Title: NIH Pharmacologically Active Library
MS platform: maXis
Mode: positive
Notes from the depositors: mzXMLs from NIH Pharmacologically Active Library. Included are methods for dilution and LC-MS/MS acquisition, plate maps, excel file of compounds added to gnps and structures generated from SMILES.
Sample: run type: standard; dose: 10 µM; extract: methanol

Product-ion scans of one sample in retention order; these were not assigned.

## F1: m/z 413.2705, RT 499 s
x: [71.966,172.042,176.078,187.140,198.125,206.084,207.168,231.115,232.200,267.120,272.212,282.172,283.172,295.265,301.137,346.866,364.309,384.311,392.063,410.368,411.303,411.379]
abundance: [0.52,0.46,0.57,0.57,0.93,0.53,0.69,0.48,0.55,0.47,0.57,0.54,0.49,0.61,0.58,0.47,0.69,0.55,0.65,0.52,0.82,1.00]

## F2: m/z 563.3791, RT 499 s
x: [112.961,133.120,133.937,147.115,158.968,174.092,253.113,272.698,292.951,356.871,369.360,455.471,477.286,525.310,525.378,554.310,560.371,561.360,561.379,561.389,561.503,563.376]
abundance: [0.16,0.15,0.14,0.14,0.20,0.12,0.14,0.13,0.12,0.14,0.16,0.12,0.13,0.29,0.14,0.12,0.18,0.35,0.26,0.22,0.18,1.00]

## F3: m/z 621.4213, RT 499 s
x: [163.151,175.126,206.084,207.165,294.845,297.270,312.286,331.208,401.256,455.199,456.019,462.322,544.425,557.398,563.901,580.365,580.468,618.428,618.483,619.444,619.914,621.417]
abundance: [0.13,0.13,0.17,0.13,0.14,0.12,0.13,0.15,0.17,0.24,0.13,0.15,0.12,0.12,0.13,0.13,0.12,0.12,0.13,0.18,0.25,1.00]

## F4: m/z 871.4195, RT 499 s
x: [144.034,148.082,151.039,197.979,207.165,227.958,238.969,270.988,282.042,285.015,301.056,329.309,339.067,341.042,355.073,411.050,415.842,447.138,454.354,593.334,868.253,871.422]
abundance: [0.21,0.21,0.20,0.17,0.20,0.19,0.22,0.20,0.17,0.41,0.18,0.18,0.19,0.17,0.30,0.18,0.20,0.18,0.18,0.26,0.27,1.00]

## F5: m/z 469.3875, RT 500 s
x: [62.971,104.968,123.120,135.110,158.101,162.102,177.090,185.131,186.095,197.137,203.134,287.172,299.032,300.946,368.228,385.181,437.222,450.954,452.210,467.327,467.361,469.383]
abundance: [0.06,0.07,0.09,0.09,0.07,0.06,0.07,0.07,0.07,0.08,0.07,0.06,0.07,0.08,0.07,0.06,0.07,0.07,0.07,0.10,0.08,1.00]

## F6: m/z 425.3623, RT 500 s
x: [123.118,132.089,158.098,161.131,174.131,174.991,181.895,185.892,207.056,213.146,214.115,217.195,223.128,223.155,224.140,281.140,297.238,351.015,353.686,372.284,381.289,425.361]
abundance: [0.13,0.16,0.16,0.16,0.15,0.16,0.13,0.13,0.12,0.13,0.15,0.13,0.12,0.12,0.13,0.12,0.13,0.15,0.13,0.12,0.14,1.00]

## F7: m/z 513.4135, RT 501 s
x: [83.893,107.087,116.054,134.098,145.108,158.964,167.089,172.868,187.072,195.050,232.858,257.933,282.235,302.823,343.154,401.194,403.347,455.131,492.577,511.404,511.435,513.414]
abundance: [0.19,0.42,0.23,0.22,0.29,0.19,0.20,0.20,0.20,0.24,0.21,0.24,0.25,0.26,0.21,0.22,0.24,0.25,0.19,0.28,0.21,1.00]

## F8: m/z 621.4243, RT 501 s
x: [122.099,123.122,129.988,134.094,197.968,229.150,271.155,275.114,297.297,311.298,340.343,350.210,360.225,401.196,415.265,536.351,565.333,601.104,612.675,619.410,619.530,619.579]
abundance: [0.39,0.34,0.34,0.34,0.39,0.39,0.35,0.83,0.39,0.33,0.35,0.34,0.38,0.33,0.34,0.34,0.37,0.35,0.43,1.00,0.39,0.34]

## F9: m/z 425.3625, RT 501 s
x: [107.075,123.082,147.115,162.087,163.158,175.142,183.218,184.884,189.070,189.147,210.138,222.044,225.145,246.857,281.143,357.146,382.265,391.281,393.211,423.204,423.326,425.364]
abundance: [0.23,0.25,0.26,0.21,0.25,0.22,0.25,0.25,0.25,0.25,0.23,0.23,0.23,0.29,0.23,0.34,0.22,0.22,0.29,0.40,0.69,1.00]

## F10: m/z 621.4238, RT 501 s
x: [121.064,122.096,129.991,267.162,276.117,311.299,340.356,401.192,423.380,452.811,453.294,458.342,518.082,557.313,580.388,581.499,595.467,618.437,618.854,619.401,619.444,621.415]
abundance: [0.09,0.11,0.10,0.09,0.10,0.11,0.11,0.12,0.09,0.09,0.10,0.10,0.11,0.10,0.10,0.12,0.09,0.22,0.09,0.24,0.39,1.00]

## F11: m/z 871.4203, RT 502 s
x: [194.086,207.025,211.004,221.078,224.068,252.872,281.060,301.872,305.837,329.316,356.066,356.097,360.029,363.034,415.302,441.306,445.132,477.252,495.271,560.032,786.521,871.414]
abundance: [0.21,0.18,0.18,0.19,0.20,0.18,0.18,0.19,0.25,0.19,0.21,0.19,0.18,0.20,0.19,0.19,0.31,0.21,0.19,0.20,0.28,1.00]

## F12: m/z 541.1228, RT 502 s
x: [111.121,145.092,146.110,184.888,221.096,225.044,246.156,256.136,281.003,344.989,371.160,417.028,436.532,482.304,501.406,519.279,538.326,538.397,538.599,539.382,539.485,541.116]
abundance: [0.58,0.47,0.54,0.55,0.68,0.54,0.58,0.46,0.46,0.68,0.55,0.60,0.65,0.57,1.00,0.55,0.51,0.57,0.54,0.69,0.62,0.93]

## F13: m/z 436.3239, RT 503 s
x: [308.799,324.197,349.202,351.220,352.224,362.241,364.226,365.230,378.895,380.258,381.184,381.264,382.266,404.258,405.262,406.276,407.273,420.287,421.296,422.287,422.302,436.321]
abundance: [0.01,0.02,0.01,0.06,0.02,0.01,0.06,0.03,0.01,0.16,0.02,0.03,0.02,0.02,0.01,0.07,0.03,0.11,0.05,0.01,0.01,1.00]

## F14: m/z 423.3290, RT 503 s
x: [119.090,131.089,159.101,169.079,222.061,237.117,241.189,328.071,335.201,346.258,362.162,365.241,373.252,377.251,380.276,391.266,393.282,407.296,408.299,410.300,420.322,423.325]
abundance: [0.04,0.03,0.02,0.03,0.03,0.03,0.02,0.03,0.05,0.04,0.03,0.04,0.03,0.07,0.03,0.07,0.11,0.16,0.15,0.03,0.04,1.00]

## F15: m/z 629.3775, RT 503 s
x: [123.938,165.071,166.205,168.141,186.107,209.126,223.057,225.038,225.118,293.139,307.182,383.137,457.290,458.146,492.396,552.325,609.403,626.337,626.384,626.905,627.229,629.370]
abundance: [0.10,0.12,0.11,0.16,0.14,0.12,0.10,0.18,0.11,0.16,0.15,0.15,0.10,0.15,0.10,0.14,0.16,0.10,0.28,0.13,0.11,1.00]

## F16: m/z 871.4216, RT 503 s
x: [99.059,158.971,173.116,184.895,212.116,213.137,268.026,290.100,301.064,343.007,355.056,357.054,361.046,427.172,435.688,436.323,568.333,594.325,826.032,867.983,869.109,871.417]
abundance: [0.17,0.14,0.14,0.14,0.20,0.16,0.15,0.16,0.15,0.15,0.19,0.33,0.16,0.15,0.18,0.30,0.16,0.16,0.15,0.15,0.15,1.00]

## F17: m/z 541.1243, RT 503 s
x: [105.961,108.095,109.103,122.098,123.118,158.013,171.111,184.893,193.901,239.927,245.234,272.974,276.264,328.962,339.694,420.295,429.310,438.826,493.258,539.415,539.423,541.122]
abundance: [0.39,0.35,0.39,0.43,0.44,0.47,0.34,0.40,0.44,0.36,0.37,0.37,0.45,0.36,0.37,0.39,0.37,0.41,0.47,0.48,0.58,1.00]

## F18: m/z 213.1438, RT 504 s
x: [66.900,108.084,111.145,116.047,154.063,156.077,168.073,169.079,170.100,171.106,183.092,184.099,186.102,187.110,196.095,197.108,197.126,198.105,198.133,200.091,200.116,211.105]
abundance: [0.39,0.44,0.57,0.47,0.53,0.48,0.56,0.42,0.79,0.64,0.46,1.00,0.40,0.46,0.43,0.42,0.69,0.92,0.52,0.41,0.48,0.47]

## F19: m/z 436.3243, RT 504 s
x: [177.101,308.156,324.199,325.201,337.202,338.188,349.208,350.209,351.217,364.228,365.230,378.245,379.252,380.259,381.263,390.251,404.250,406.272,420.287,421.292,422.296,436.321]
abundance: [0.01,0.01,0.02,0.01,0.01,0.01,0.01,0.01,0.03,0.03,0.02,0.01,0.02,0.15,0.07,0.01,0.01,0.05,0.06,0.04,0.01,1.00]

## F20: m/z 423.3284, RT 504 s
x: [109.105,135.117,156.106,198.128,204.854,206.012,241.220,270.238,321.229,339.221,352.231,365.895,375.232,377.238,391.261,392.271,393.273,394.276,397.882,407.289,408.296,423.324]
abundance: [0.03,0.02,0.02,0.02,0.03,0.02,0.03,0.02,0.02,0.02,0.04,0.03,0.04,0.03,0.10,0.04,0.04,0.04,0.02,0.26,0.09,1.00]

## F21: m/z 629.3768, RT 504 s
x: [163.146,223.095,224.057,235.129,264.158,269.108,282.055,291.176,319.103,403.447,436.336,439.197,465.700,525.365,550.493,571.931,581.826,582.882,624.983,626.419,626.914,629.368]
abundance: [0.06,0.06,0.07,0.08,0.06,0.08,0.07,0.06,0.09,0.09,0.07,0.08,0.07,0.07,0.08,0.06,0.07,0.07,0.07,0.07,0.07,1.00]

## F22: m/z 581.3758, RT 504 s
x: [123.089,136.090,152.850,191.032,211.149,232.178,238.904,276.129,328.126,382.974,389.227,435.381,453.391,474.716,496.361,521.444,577.877,578.365,578.700,579.356,579.476,581.374]
abundance: [0.23,0.24,0.26,0.25,0.23,0.21,0.22,0.30,0.23,0.23,0.25,0.22,0.21,0.25,0.26,0.23,0.23,0.31,0.26,1.00,0.48,0.90]

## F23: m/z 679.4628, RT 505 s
x: [97.070,107.085,122.095,147.115,176.122,184.884,227.199,228.142,229.120,265.204,307.123,338.342,438.213,440.199,442.792,495.259,551.326,656.085,660.364,677.448,677.575,679.464]
abundance: [0.17,0.25,0.14,0.15,0.16,0.15,0.16,0.16,0.16,0.16,0.21,0.15,0.15,0.18,0.15,0.21,0.20,0.15,0.16,0.39,0.15,1.00]

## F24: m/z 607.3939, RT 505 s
x: [97.854,122.100,135.008,147.117,148.111,264.171,271.152,275.086,307.119,327.071,328.086,346.014,383.145,384.141,439.207,440.200,495.272,496.263,497.286,562.507,605.375,605.422]
abundance: [0.25,0.25,0.26,0.29,0.23,0.23,0.24,0.26,0.23,0.52,0.35,0.22,0.65,0.32,0.53,0.28,1.00,0.33,0.29,0.24,0.42,0.53]

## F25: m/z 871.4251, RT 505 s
x: [129.988,175.123,205.139,236.995,252.880,267.035,267.998,269.023,282.209,283.050,299.046,350.259,361.023,409.257,480.291,532.455,565.324,597.163,697.965,795.415,869.080,871.415]
abundance: [0.16,0.17,0.16,0.17,0.15,0.15,0.16,0.17,0.16,0.16,0.21,0.15,0.16,0.17,0.15,0.15,0.16,0.15,0.17,0.15,0.17,1.00]

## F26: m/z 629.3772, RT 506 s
x: [121.101,137.130,147.115,151.096,186.085,198.862,234.870,369.161,371.045,384.034,473.312,496.229,497.265,519.832,523.432,570.447,591.288,607.396,609.389,627.363,627.428,629.371]
abundance: [0.05,0.04,0.04,0.04,0.04,0.06,0.04,0.04,0.06,0.04,0.05,0.06,0.08,0.05,0.04,0.04,0.04,0.04,0.05,0.08,0.04,1.00]

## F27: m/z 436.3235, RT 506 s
x: [100.074,104.972,105.070,121.101,184.886,205.188,231.100,256.206,268.719,325.216,364.227,365.234,366.310,375.309,378.233,380.263,406.295,415.420,420.293,421.176,421.302,436.322]
abundance: [0.15,0.09,0.09,0.10,0.10,0.08,0.09,0.10,0.10,0.09,0.16,0.11,0.10,0.09,0.11,0.21,0.09,0.09,0.22,0.12,0.16,1.00]

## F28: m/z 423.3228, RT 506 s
x: [117.055,129.930,161.058,203.018,209.910,223.211,231.155,280.133,309.167,320.242,323.202,337.192,348.239,350.205,351.225,366.241,392.257,407.282,407.342,408.284,409.284,421.208]
abundance: [0.45,0.42,0.45,0.44,0.45,0.37,0.38,0.38,0.39,0.35,0.35,0.35,0.37,0.36,0.54,0.55,0.40,1.00,0.38,0.70,0.46,0.37]

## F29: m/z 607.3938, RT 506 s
x: [108.080,229.156,237.108,240.155,251.047,308.125,312.736,321.126,324.208,326.340,327.078,355.080,383.142,384.134,384.159,413.325,439.072,439.202,440.214,495.269,496.274,605.419]
abundance: [0.22,0.23,0.27,0.23,0.23,0.22,0.23,0.38,0.22,0.24,0.48,0.25,0.44,0.25,0.38,0.23,0.24,0.59,0.50,1.00,0.44,0.80]

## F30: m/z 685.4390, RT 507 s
x: [122.097,152.103,158.961,166.897,311.158,347.326,441.311,450.211,480.117,495.274,505.288,510.293,519.279,519.479,552.321,630.372,681.473,681.927,682.723,683.439,683.513,685.432]
abundance: [0.06,0.05,0.05,0.05,0.05,0.04,0.04,0.04,0.05,0.04,0.04,0.05,0.04,0.04,0.04,0.04,0.06,0.04,0.04,0.08,0.04,1.00]

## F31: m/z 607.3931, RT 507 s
x: [147.069,147.112,185.047,235.215,265.966,271.025,287.186,327.079,343.232,383.141,384.136,439.199,440.203,449.244,495.264,496.265,497.252,551.337,590.693,604.420,605.409,607.398]
abundance: [0.21,0.25,0.25,0.23,0.22,0.21,0.22,1.00,0.22,0.92,0.23,0.94,0.49,0.21,0.56,0.47,0.33,0.28,0.25,0.24,0.60,0.39]

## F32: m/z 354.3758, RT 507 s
x: [46.915,89.928,102.089,123.113,133.847,169.081,186.140,200.111,211.128,215.092,217.075,234.121,241.190,247.126,283.179,284.299,285.283,295.126,305.775,339.247,341.266,352.298]
abundance: [0.39,0.46,0.49,0.54,0.41,0.40,0.67,0.67,0.48,0.43,0.51,0.39,0.45,0.46,0.41,1.00,0.49,0.39,0.38,0.36,0.52,0.46]

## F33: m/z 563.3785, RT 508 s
x: [122.095,222.098,226.954,242.967,243.048,255.207,259.056,271.061,321.258,337.094,338.126,389.251,393.169,449.225,450.203,505.298,509.300,523.322,539.611,561.405,561.498,563.376]
abundance: [0.14,0.20,0.17,0.12,0.21,0.13,0.13,0.13,0.17,0.22,0.14,0.12,0.20,0.32,0.14,0.19,0.15,0.34,0.14,0.20,0.13,1.00]

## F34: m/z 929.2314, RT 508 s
x: [108.084,155.068,156.952,231.285,235.060,291.217,297.085,300.063,321.290,354.818,355.066,357.063,358.067,430.094,463.359,475.297,561.352,779.527,925.654,927.639,927.720,929.218]
abundance: [0.16,0.18,0.16,0.19,0.19,0.19,0.16,0.19,0.18,0.17,0.49,0.34,0.22,0.17,0.17,0.17,0.18,0.19,0.19,0.17,0.20,1.00]

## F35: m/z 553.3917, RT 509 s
x: [97.107,149.135,189.161,214.981,216.926,233.099,255.242,259.168,267.211,301.119,321.205,374.165,377.216,479.259,496.289,513.355,550.632,551.222,551.354,551.542,551.634,553.387]
abundance: [0.15,0.13,0.13,0.15,0.13,0.14,0.15,0.14,0.14,0.14,0.13,0.15,0.16,0.14,0.18,0.13,0.41,0.15,0.30,0.14,0.34,1.00]

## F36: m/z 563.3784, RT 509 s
x: [93.071,114.094,125.136,133.107,162.912,169.053,185.885,243.066,261.069,316.167,337.099,373.165,381.259,393.161,394.164,449.222,450.225,479.725,505.285,521.396,561.396,563.375]
abundance: [0.10,0.09,0.10,0.09,0.10,0.09,0.10,0.13,0.09,0.09,0.38,0.10,0.10,0.33,0.24,0.58,0.19,0.12,0.21,0.16,0.13,1.00]

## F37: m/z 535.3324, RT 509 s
x: [156.078,162.050,175.147,193.181,205.119,220.216,251.046,262.234,276.134,281.057,290.796,307.108,326.833,371.164,416.224,431.350,493.340,497.278,497.332,497.384,533.407,535.326]
abundance: [0.27,0.28,0.24,0.29,0.29,0.27,0.27,0.24,0.25,0.25,0.27,0.27,0.25,0.25,0.25,0.25,0.27,0.51,0.36,0.26,0.28,1.00]

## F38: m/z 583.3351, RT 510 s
x: [87.059,88.917,109.105,133.084,177.157,207.948,229.147,272.100,313.881,331.172,362.181,413.447,441.219,441.261,454.172,497.276,498.283,499.295,528.829,539.331,540.328,566.550]
abundance: [0.22,0.23,0.19,0.25,0.26,0.22,0.19,0.20,0.23,0.21,0.24,0.25,0.31,0.19,0.20,1.00,0.42,0.29,0.19,0.26,0.22,0.20]

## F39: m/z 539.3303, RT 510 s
x: [129.987,173.132,174.126,225.044,237.139,253.167,256.216,268.227,296.101,349.786,441.215,442.219,453.184,459.233,483.261,497.278,497.364,498.279,499.284,515.289,537.345,539.336]
abundance: [0.06,0.06,0.06,0.06,0.06,0.06,0.06,0.06,0.07,0.07,0.20,0.09,0.06,0.08,0.08,1.00,0.06,0.51,0.08,0.06,0.14,0.10]

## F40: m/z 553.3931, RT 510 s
x: [95.096,120.970,121.101,124.120,149.140,161.043,187.154,200.173,223.060,226.048,281.057,294.944,355.073,429.929,432.347,446.380,539.329,550.619,551.365,551.436,551.634,553.387]
abundance: [0.30,0.25,0.24,0.28,0.24,0.28,0.28,0.23,0.25,0.27,0.23,0.24,0.24,0.25,0.27,0.24,0.33,0.24,0.47,0.32,0.49,1.00]

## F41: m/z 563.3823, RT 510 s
x: [133.088,133.107,149.128,155.150,163.153,225.145,247.179,253.150,323.026,393.160,395.270,396.232,445.250,451.237,473.442,481.247,490.407,521.373,523.394,557.055,559.547,561.400]
abundance: [0.33,0.34,0.28,0.28,0.26,0.33,0.26,0.29,0.26,0.29,0.28,0.37,0.26,0.28,0.34,0.29,0.30,0.44,0.29,0.26,0.32,1.00]

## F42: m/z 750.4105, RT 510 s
x: [133.088,138.094,163.070,213.170,215.077,226.952,228.199,356.308,373.130,417.077,465.208,552.831,612.893,630.724,665.556,686.446,693.349,696.363,705.452,709.386,710.380,711.374]
abundance: [0.22,0.18,0.15,0.19,0.16,0.18,0.18,0.21,0.23,0.17,0.16,0.16,0.33,0.22,0.18,0.15,0.61,0.17,0.21,1.00,0.76,0.98]

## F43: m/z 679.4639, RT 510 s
x: [74.061,135.121,162.129,164.106,164.126,216.914,251.188,343.070,381.165,383.138,394.396,407.282,495.252,496.269,505.333,542.296,545.383,551.372,552.329,677.201,677.445,679.458]
abundance: [0.12,0.15,0.21,0.11,0.12,0.13,0.15,0.12,0.15,0.21,0.12,0.14,0.21,0.12,0.12,0.13,0.14,0.13,0.14,0.15,0.24,1.00]

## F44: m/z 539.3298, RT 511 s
x: [129.989,175.144,184.887,206.175,251.052,287.074,291.108,302.135,318.173,381.402,385.157,441.214,442.222,443.228,473.689,496.435,497.279,497.373,498.283,499.285,536.376,539.330]
abundance: [0.03,0.03,0.03,0.03,0.03,0.03,0.03,0.03,0.03,0.03,0.05,0.23,0.08,0.04,0.03,0.03,1.00,0.03,0.38,0.07,0.03,0.07]

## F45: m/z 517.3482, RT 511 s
x: [88.952,107.960,111.116,133.100,153.072,172.868,177.117,184.891,188.152,211.033,250.999,251.044,252.052,307.108,308.119,345.230,363.171,364.170,364.177,477.323,515.357,515.424]
abundance: [0.14,0.12,0.14,0.13,0.12,0.13,0.14,0.14,0.22,0.13,0.13,1.00,0.14,0.88,0.14,0.12,0.65,0.22,0.23,0.16,0.14,0.25]

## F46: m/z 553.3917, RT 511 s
x: [90.989,164.151,186.080,201.010,201.108,214.121,218.076,260.763,281.066,299.180,370.317,372.273,397.064,459.237,465.243,475.284,509.308,550.626,551.352,551.370,551.381,553.392]
abundance: [0.39,0.43,0.40,0.35,0.36,0.40,0.39,0.34,0.35,0.33,0.36,0.36,0.36,0.34,0.37,0.36,0.44,0.93,1.00,0.85,0.86,0.76]

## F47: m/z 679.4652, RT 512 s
x: [117.089,122.097,125.093,135.118,255.159,311.312,405.897,438.305,439.204,495.269,495.360,565.321,565.495,603.263,607.376,607.412,666.778,676.415,677.221,677.448,677.522,679.464]
abundance: [0.25,0.29,0.28,0.27,0.27,0.26,0.28,0.25,0.29,0.39,0.28,0.26,0.25,0.27,0.45,0.25,0.25,0.35,0.40,0.27,0.30,1.00]

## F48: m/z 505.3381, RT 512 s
x: [91.069,135.119,158.968,163.153,177.159,190.131,252.875,275.152,289.175,322.215,333.236,338.342,347.070,356.341,446.212,478.927,502.387,503.286,503.302,503.408,503.427,505.331]
abundance: [0.14,0.15,0.19,0.13,0.13,0.13,0.20,0.13,0.15,0.13,0.13,0.13,0.13,0.17,0.14,0.16,0.13,0.15,0.14,0.19,0.21,1.00]

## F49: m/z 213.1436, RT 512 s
x: [109.011,115.138,117.068,129.057,131.089,136.071,140.047,143.068,144.077,147.096,152.850,155.060,156.080,157.075,169.073,171.107,181.086,183.096,184.106,186.096,195.094,198.115]
abundance: [0.48,0.66,0.47,0.54,0.55,0.37,0.43,0.53,0.95,0.51,0.47,0.47,0.45,0.47,0.48,1.00,0.47,0.68,0.57,0.38,0.54,0.46]

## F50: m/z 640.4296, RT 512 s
x: [96.047,107.056,108.068,122.097,123.096,124.082,159.119,211.128,251.051,252.050,293.135,294.910,311.296,363.174,398.299,420.228,481.277,495.267,564.889,622.652,637.380,640.436]
abundance: [0.26,0.25,0.24,0.94,0.26,0.24,0.25,0.24,0.56,0.24,0.28,0.26,0.24,0.31,0.28,0.31,0.25,0.32,0.26,0.28,0.26,1.00]

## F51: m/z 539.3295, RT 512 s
x: [121.061,134.098,142.061,148.116,259.197,266.944,312.201,410.300,441.211,442.224,454.341,489.450,495.400,496.321,497.277,498.282,522.487,537.218,537.332,537.435,537.520,539.330]
abundance: [0.15,0.13,0.14,0.13,0.14,0.17,0.17,0.13,0.32,0.22,0.16,0.15,0.13,0.17,1.00,0.37,0.13,0.18,0.21,0.16,0.15,0.16]

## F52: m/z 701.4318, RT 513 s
x: [187.075,188.089,194.880,209.011,228.144,344.291,416.467,427.164,484.426,497.297,512.155,559.221,591.312,645.369,655.417,681.282,683.382,698.470,698.927,698.964,699.484,701.425]
abundance: [0.13,0.13,0.12,0.11,0.14,0.12,0.14,0.12,0.11,0.11,0.11,0.14,0.12,0.15,0.20,0.11,0.13,0.14,0.11,0.13,0.18,1.00]

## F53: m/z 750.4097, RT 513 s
x: [117.091,184.890,232.136,236.153,357.202,370.194,441.281,445.291,487.199,562.366,570.708,674.840,693.352,694.345,694.412,709.377,710.386,711.378,712.376,712.457,718.382,746.955]
abundance: [0.14,0.14,0.18,0.13,0.17,0.15,0.14,0.14,0.19,0.16,0.14,0.16,0.30,0.24,0.25,0.93,1.00,0.60,0.29,0.14,0.14,0.15]

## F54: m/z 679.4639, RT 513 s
x: [122.095,128.959,142.051,224.131,312.324,338.336,343.072,399.132,417.212,440.211,455.201,456.218,458.824,495.337,511.258,512.252,567.310,568.334,607.370,676.470,677.446,679.457]
abundance: [0.23,0.17,0.16,0.14,0.15,0.15,0.25,0.16,0.15,0.17,0.41,0.18,0.16,0.18,0.20,0.20,0.19,0.17,0.14,0.18,0.20,1.00]

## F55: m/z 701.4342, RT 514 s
x: [97.097,129.985,161.108,213.131,228.147,243.139,249.154,268.990,275.135,360.214,360.342,393.199,439.268,589.297,617.374,645.377,646.370,685.678,698.417,699.446,699.479,701.427]
abundance: [0.06,0.07,0.07,0.10,0.08,0.16,0.06,0.07,0.06,0.06,0.07,0.06,0.07,0.10,0.06,0.07,0.07,0.06,0.10,0.09,0.12,1.00]

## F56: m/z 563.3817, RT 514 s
x: [107.085,125.135,168.001,177.167,226.914,229.198,231.091,258.159,270.317,280.216,315.303,369.222,378.322,445.274,445.333,457.324,520.735,521.371,523.397,560.382,561.402,563.375]
abundance: [0.12,0.12,0.14,0.09,0.10,0.09,0.11,0.12,0.10,0.11,0.09,0.10,0.11,0.09,0.11,0.09,0.14,0.09,0.16,0.11,0.17,1.00]

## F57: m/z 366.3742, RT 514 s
x: [116.896,126.088,137.057,178.154,182.156,190.147,203.157,217.175,222.125,231.100,237.144,246.188,270.199,272.169,283.946,284.232,284.296,285.293,308.138,351.269,364.240,366.380]
abundance: [0.23,0.27,0.17,0.24,0.26,0.22,0.22,0.20,0.18,0.23,0.23,0.24,0.20,0.24,0.23,0.19,1.00,0.43,0.20,0.18,0.19,0.53]

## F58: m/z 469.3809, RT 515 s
x: [59.027,109.098,129.988,135.107,135.126,137.137,162.140,180.978,182.887,240.164,259.177,265.959,287.165,297.177,307.144,314.228,324.200,346.306,394.315,395.309,467.334,467.389]
abundance: [0.47,0.43,1.00,0.44,0.57,0.60,0.43,0.43,0.64,0.47,0.62,0.55,0.47,0.44,0.45,0.53,0.46,0.45,0.59,0.54,0.70,0.55]

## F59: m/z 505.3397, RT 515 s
x: [95.090,108.082,117.076,133.024,151.142,166.876,184.876,223.119,225.056,232.986,242.161,258.169,273.270,287.141,287.273,300.293,443.370,444.372,462.292,468.324,503.337,503.429]
abundance: [0.84,0.79,0.67,0.95,0.71,0.64,0.72,0.72,0.66,0.71,0.90,0.66,0.64,0.77,0.87,0.71,0.82,0.79,0.93,0.74,1.00,0.72]

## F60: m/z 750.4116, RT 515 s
x: [155.147,164.146,184.122,185.131,275.115,316.110,331.151,380.244,442.285,474.932,653.317,679.446,693.327,693.357,694.541,695.363,709.377,710.385,711.378,712.377,714.232,739.483]
abundance: [0.11,0.13,0.11,0.14,0.11,0.12,0.12,0.15,0.14,0.11,0.18,0.22,0.16,0.21,0.11,0.20,1.00,0.56,0.51,0.18,0.11,0.13]

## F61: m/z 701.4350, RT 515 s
x: [93.067,123.093,151.086,157.089,226.951,289.192,297.743,361.965,409.264,476.734,529.350,601.216,609.703,624.694,645.375,659.459,698.418,698.474,699.122,699.441,699.501,701.429]
abundance: [0.05,0.05,0.05,0.07,0.06,0.05,0.05,0.05,0.06,0.05,0.05,0.06,0.06,0.05,0.09,0.05,0.05,0.08,0.05,0.16,0.06,1.00]

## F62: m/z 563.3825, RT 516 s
x: [122.101,132.121,158.967,175.136,185.884,205.142,283.122,333.199,353.660,363.159,369.210,379.279,397.116,397.223,451.228,491.323,523.322,559.514,560.362,560.484,561.393,563.376]
abundance: [0.25,0.19,0.20,0.20,0.19,0.22,0.16,0.18,0.16,0.19,0.24,0.16,0.18,0.17,0.19,0.16,0.21,0.22,0.19,0.18,0.25,1.00]

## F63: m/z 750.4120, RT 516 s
x: [163.118,235.148,315.052,370.190,387.193,443.231,558.206,626.422,675.817,693.353,694.226,694.366,695.342,696.352,708.118,708.817,709.378,710.383,711.377,712.381,746.845,748.810]
abundance: [0.09,0.10,0.12,0.09,0.09,0.10,0.09,0.10,0.10,0.17,0.10,0.13,0.09,0.20,0.15,0.09,1.00,0.50,0.50,0.24,0.10,0.09]
